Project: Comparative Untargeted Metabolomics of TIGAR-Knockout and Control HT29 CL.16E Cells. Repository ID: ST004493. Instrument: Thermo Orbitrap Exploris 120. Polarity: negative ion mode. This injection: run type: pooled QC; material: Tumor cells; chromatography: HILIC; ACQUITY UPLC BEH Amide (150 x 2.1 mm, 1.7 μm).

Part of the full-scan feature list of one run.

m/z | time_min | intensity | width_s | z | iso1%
537.0071 | 4.06 | 3.4e5 | 6 | - | -
628.0588 | 4.06 | 1.7e5 | 4 | 1 | 16
503.0426 | 4.06 | 1.5e5 | 4 | - | -
640.1167 | 4.06 | 1.1e5 | 5 | - | -
947.5928 | 4.06 | 1.1e5 | 4 | 2 | 58
396.0184 | 4.06 | 6.2e5 | 6 | 1 | 11
1002.1079 | 4.06 | 6.1e5 | 4 | 1 | 79
1023.0885 | 4.06 | 4.5e5 | 5 | 1 | 25
1022.0929 | 4.06 | 3.4e5 | 5 | - | -
787.0360 | 4.06 | 3.2e5 | 6 | 1 | 25
487.1422 | 4.06 | 2.9e5 | 8 | - | -
558.1796 | 4.06 | 2.5e5 | 8 | 1 | 28
629.2167 | 4.06 | 1.3e5 | 8 | 1 | 34
772.0643 | 4.07 | 3.3e5 | 6 | - | -
523.0288 | 4.07 | 2.7e5 | 6 | 1 | 15
411.9930 | 4.07 | 1.4e5 | 6 | - | -
914.0480 | 4.07 | 1.3e5 | 6 | 1 | 27
684.0835 | 4.07 | 1.2e5 | 5 | 1 | 22
460.1423 | 4.07 | 2.7e5 | 8 | 1 | 26
406.1827 | 4.07 | 1.2e5 | 3 | - | -
434.0968 | 4.08 | 2.6e5 | 4 | - | -
522.0357 | 4.08 | 1.9e5 | 6 | - | -
414.0753 | 4.09 | 1.9e5 | 7 | - | -
643.1170 | 4.09 | 1.7e5 | 7 | 1 | 28
744.2145 | 4.09 | 1.4e5 | 3 | 1 | 31
646.1165 | 4.09 | 5.6e5 | 6 | 1 | 30
494.1847 | 4.09 | 4.1e5 | 3 | 1 | 20
462.0920 | 4.10 | 1.6e5 | 3 | 1 | 20
501.0863 | 4.10 | 1.4e5 | 3 | 1 | 21
418.0002 | 4.11 | 3.8e5 | 2 | 1 | 11
543.0155 | 4.11 | 3.1e5 | 3 | 1 | 18
558.9895 | 4.11 | 1.7e5 | 2 | 1 | 18
668.0307 | 4.11 | 1.6e5 | 2 | 1 | 19
531.1789 | 4.11 | 1.5e5 | 8 | - | -
508.2082 | 4.11 | 1.2e5 | 9 | 1 | 24
535.0803 | 4.11 | 1.1e5 | 13 | 1 | 23
564.9974 | 4.11 | 1.9e5 | 2 | 1 | 16
457.0944 | 4.11 | 1.3e5 | 3 | 1 | 20
580.9713 | 4.11 | 1.2e5 | 2 | - | -
398.1041 | 4.12 | 1.7e5 | 4 | - | -
1032.3661 | 4.13 | 3.3e5 | 5 | 1 | 41
515.6802 | 4.13 | 3.2e5 | 5 | 2 | 41
503.1024 | 4.13 | 1.3e5 | 3 | 1 | 22
476.1175 | 4.13 | 1.2e5 | 2 | 1 | 16
1030.3530 | 4.14 | 6.1e5 | 5 | 1 | 47
514.6730 | 4.14 | 5.9e5 | 5 | 2 | 50
517.1184 | 4.16 | 2.3e5 | 3 | - | -
508.1438 | 4.16 | 1.3e5 | 2 | 1 | 21
479.1284 | 4.16 | 4.3e5 | 2 | 1 | 17
539.0362 | 4.16 | 1.4e5 | 2 | - | -
1026.3131 | 4.16 | 1.2e5 | 5 | 1 | 47
392.0393 | 4.17 | 4.8e5 | 2 | 1 | 11
451.0573 | 4.17 | 2.0e5 | 4 | 1 | 14
642.0671 | 4.17 | 1.7e5 | 2 | - | -
664.0513 | 4.17 | 1.2e5 | 2 | 1 | 16
500.6573 | 4.18 | 3.5e5 | 4 | 2 | 43
505.0822 | 4.18 | 1.6e5 | 2 | 1 | 22
620.0872 | 4.18 | 1.6e5 | 2 | 1 | 19
499.0513 | 4.19 | 4.6e5 | 3 | 1 | 13
1002.3217 | 4.19 | 3.9e5 | 4 | 1 | 46
624.0658 | 4.19 | 2.1e5 | 2 | 1 | 20
531.0972 | 4.19 | 1.3e5 | 14 | 1 | 15
521.0336 | 4.19 | 4.4e5 | 3 | 1 | 11
543.0156 | 4.19 | 2.9e5 | 3 | 1 | 12
749.0806 | 4.19 | 2.9e5 | 2 | 1 | 19
771.0623 | 4.19 | 2.7e5 | 2 | 1 | 22
396.0185 | 4.19 | 2.0e5 | 3 | 1 | 9
646.0481 | 4.19 | 1.9e5 | 2 | 1 | 20
793.0440 | 4.19 | 1.8e5 | 3 | 1 | 22
874.0953 | 4.19 | 1.7e5 | 2 | 1 | 25
896.0770 | 4.19 | 1.7e5 | 2 | 1 | 24
558.9895 | 4.19 | 1.5e5 | 3 | 1 | 14
668.0299 | 4.19 | 1.2e5 | 3 | 1 | 18
537.0073 | 4.19 | 1.2e5 | 3 | 1 | 13
918.0586 | 4.19 | 1.2e5 | 2 | 1 | 26
418.0002 | 4.20 | 3.5e5 | 4 | 1 | 9
501.0867 | 4.20 | 2.5e5 | 2 | 1 | 21
467.0520 | 4.20 | 1.3e5 | 6 | - | -
580.9713 | 4.20 | 1.3e5 | 4 | 1 | 14
487.6494 | 4.21 | 3.8e5 | 4 | 2 | 47
564.9975 | 4.21 | 2.1e5 | 4 | 1 | 14
976.3060 | 4.21 | 5.0e5 | 4 | 1 | 43
410.9690 | 4.21 | 2.7e5 | 2 | 1 | 18
515.1026 | 4.22 | 7.3e5 | 4 | 1 | 22
476.0917 | 4.23 | 2.7e5 | 3 | 1 | 21
513.2041 | 4.24 | 1.1e5 | 3 | 1 | 23
447.9945 | 4.28 | 1.5e5 | 3 | 1 | 11
504.1362 | 4.29 | 1.4e5 | 3 | 1 | 24
410.9692 | 4.29 | 1.1e5 | 2 | 1 | 20
551.0764 | 4.32 | 2.3e5 | 3 | 1 | 23
392.1672 | 4.32 | 2.0e5 | 3 | 1 | 17
613.3899 | 4.32 | 1.1e5 | 3 | 1 | 41
398.1044 | 4.35 | 2.5e5 | 8 | 1 | 20
447.2098 | 4.37 | 2.1e5 | 4 | 1 | 21
393.0719 | 4.41 | 1.4e5 | 4 | 1 | 15
530.1135 | 4.45 | 1.4e5 | 3 | 1 | 19
584.0743 | 4.46 | 3.5e5 | 4 | 1 | 24
606.0563 | 4.46 | 1.9e5 | 4 | 1 | 20
479.0913 | 4.48 | 1.2e5 | 4 | 1 | 22
782.1345 | 4.50 | 1.3e5 | 3 | 1 | 34
515.1027 | 4.50 | 4.9e5 | 12 | 1 | 23
536.1129 | 4.50 | 4.3e5 | 7 | 1 | 24
542.0698 | 4.53 | 2.1e5 | 2 | 1 | 15
450.1999 | 4.54 | 1.1e5 | 4 | 1 | 20
398.1043 | 4.56 | 2.5e5 | 10 | - | -
563.0760 | 4.57 | 3.4e5 | 6 | - | -
408.0111 | 4.57 | 1.6e5 | 2 | 1 | 12
462.0921 | 4.59 | 4.5e5 | 3 | 1 | 18
551.0761 | 4.60 | 4.2e5 | 6 | 1 | 21
433.1937 | 4.60 | 3.7e5 | 3 | 1 | 19
454.2308 | 4.60 | 1.5e5 | 25 | - | -
410.2044 | 4.60 | 1.4e5 | 56 | - | -
617.2050 | 4.60 | 1.3e5 | 3 | 1 | 23
518.1023 | 4.62 | 5.3e5 | 8 | 1 | 22
587.0738 | 4.62 | 3.0e5 | 6 | 1 | 26
613.1669 | 4.62 | 1.3e5 | 3 | 1 | 26
609.1293 | 4.62 | 1.7e5 | 3 | 1 | 33
532.0811 | 4.63 | 2.2e5 | 2 | 1 | 22
429.0753 | 4.63 | 1.2e5 | 2 | 1 | 13
469.1417 | 4.63 | 1.2e5 | 12 | 1 | 27
404.1672 | 4.64 | 1.6e5 | 12 | 1 | 21
609.0560 | 4.64 | 1.2e5 | 6 | 1 | 23
521.1017 | 4.65 | 2.5e5 | 6 | - | -
602.0849 | 4.65 | 1.3e5 | 4 | 1 | 21
561.1083 | 4.65 | 4.6e5 | 4 | - | -
408.1621 | 4.66 | 3.7e5 | 4 | 1 | 16
872.1437 | 4.66 | 2.2e5 | 3 | 1 | 33
421.0656 | 4.70 | 2.2e5 | 5 | 1 | 13
574.0514 | 4.70 | 1.9e5 | 3 | 1 | 17
392.1133 | 4.72 | 1.1e5 | 3 | - | -
404.0166 | 4.72 | 1.1e5 | 3 | 1 | 12
836.1500 | 4.74 | 3.0e5 | 4 | 1 | 29
417.5710 | 4.74 | 1.6e5 | 3 | 2 | 33
532.0816 | 4.74 | 1.4e5 | 3 | 1 | 23
678.0969 | 4.75 | 2.0e5 | 4 | 1 | 23
483.0436 | 4.77 | 1.6e5 | 2 | 1 | 18
605.0981 | 4.77 | 1.3e5 | 2 | 1 | 27
663.0484 | 4.78 | 6.5e5 | 2 | 1 | 23
391.5707 | 4.78 | 3.6e5 | 2 | 2 | 34
607.1138 | 4.78 | 2.9e5 | 3 | 1 | 27
528.0536 | 4.78 | 2.6e5 | 2 | 1 | 34
822.1053 | 4.78 | 2.1e5 | 2 | 1 | 32
504.0686 | 4.78 | 1.3e5 | 5 | 1 | 30
828.1136 | 4.78 | 2.0e5 | 3 | 1 | 33
430.1650 | 4.78 | 2.0e5 | 62 | - | -
594.0348 | 4.78 | 1.6e5 | 2 | 1 | 18
686.0992 | 4.79 | 5.3e5 | 2 | 1 | 24
578.0612 | 4.79 | 3.5e5 | 2 | 1 | 35
506.0657 | 4.79 | 2.8e5 | 2 | 1 | 15
572.0528 | 4.79 | 1.4e5 | 3 | 1 | 21
516.0854 | 4.79 | 1.2e5 | 2 | 1 | 22
609.1309 | 4.79 | 1.1e5 | 3 | 1 | 32
702.0740 | 4.79 | 1.1e5 | 2 | 1 | 33
570.0757 | 4.80 | 6.7e5 | 2 | 1 | 20
564.1085 | 4.80 | 4.0e5 | 4 | - | -
409.1027 | 4.80 | 3.4e5 | 2 | 1 | 13
537.1166 | 4.80 | 1.1e5 | 7 | - | -
591.1192 | 4.83 | 1.2e5 | 2 | 1 | 27
547.1696 | 4.87 | 1.4e5 | 3 | 1 | 23
427.1261 | 4.87 | 1.2e5 | 3 | 1 | 16
394.1465 | 4.88 | 2.7e5 | 2 | 1 | 16
544.1887 | 4.89 | 2.3e5 | 3 | 1 | 21
398.1044 | 4.89 | 1.5e5 | 2 | 1 | 18
523.0812 | 4.90 | 3.4e5 | 3 | 1 | 21
548.1125 | 4.91 | 3.6e5 | 4 | 1 | 24
408.0151 | 4.91 | 2.6e5 | 3 | 1 | 15
429.9971 | 4.91 | 1.1e5 | 3 | 1 | 18
468.0327 | 4.92 | 3.9e5 | 3 | 1 | 13
486.0433 | 4.92 | 2.2e5 | 3 | 1 | 14
435.1730 | 4.92 | 1.8e5 | 3 | 1 | 18
604.0590 | 4.92 | 2.0e5 | 4 | 1 | 21
581.0623 | 4.92 | 1.4e5 | 4 | 1 | 21
400.0793 | 4.93 | 5.2e5 | 3 | 1 | 15
559.0787 | 4.93 | 3.5e5 | 4 | 1 | 22
561.1081 | 4.94 | 4.6e5 | 4 | 1 | 15
536.1130 | 4.95 | 4.7e5 | 6 | - | -
509.0655 | 4.95 | 1.3e5 | 4 | 1 | 19
577.1029 | 4.95 | 1.3e5 | 5 | - | -
543.0636 | 4.96 | 1.9e5 | 2 | 1 | 17
437.2040 | 4.97 | 1.4e5 | 42 | - | -
830.0983 | 4.98 | 2.8e5 | 3 | 1 | 30
595.0943 | 4.98 | 1.4e5 | 2 | 1 | 31
525.2681 | 4.98 | 1.2e5 | 31 | - | -
437.0357 | 4.98 | 1.1e5 | 2 | - | -
405.1623 | 4.98 | 2.8e5 | 3 | 1 | 21
506.1021 | 4.98 | 1.9e5 | 5 | - | -
604.1503 | 4.98 | 1.3e5 | 3 | 1 | 23
542.0810 | 4.99 | 6.8e5 | 3 | 1 | 15
578.0433 | 5.02 | 1.9e5 | 3 | 1 | 20
485.1023 | 5.03 | 3.0e5 | 3 | 1 | 17
455.0974 | 5.03 | 1.7e5 | 4 | 1 | 18
509.1017 | 5.03 | 2.0e5 | 3 | 1 | 23
528.0806 | 5.04 | 1.6e5 | 3 | - | -
626.1355 | 5.05 | 1.4e5 | 2 | 1 | 28
566.0898 | 5.05 | 1.9e5 | 4 | - | -
422.0994 | 5.06 | 1.1e5 | 2 | - | -
418.0050 | 5.06 | 5.2e5 | 2 | 1 | 12
553.2181 | 5.06 | 1.6e5 | 5 | 1 | 40
462.0332 | 5.06 | 1.1e5 | 2 | - | -
534.0962 | 5.07 | 4.1e5 | 5 | 1 | 23
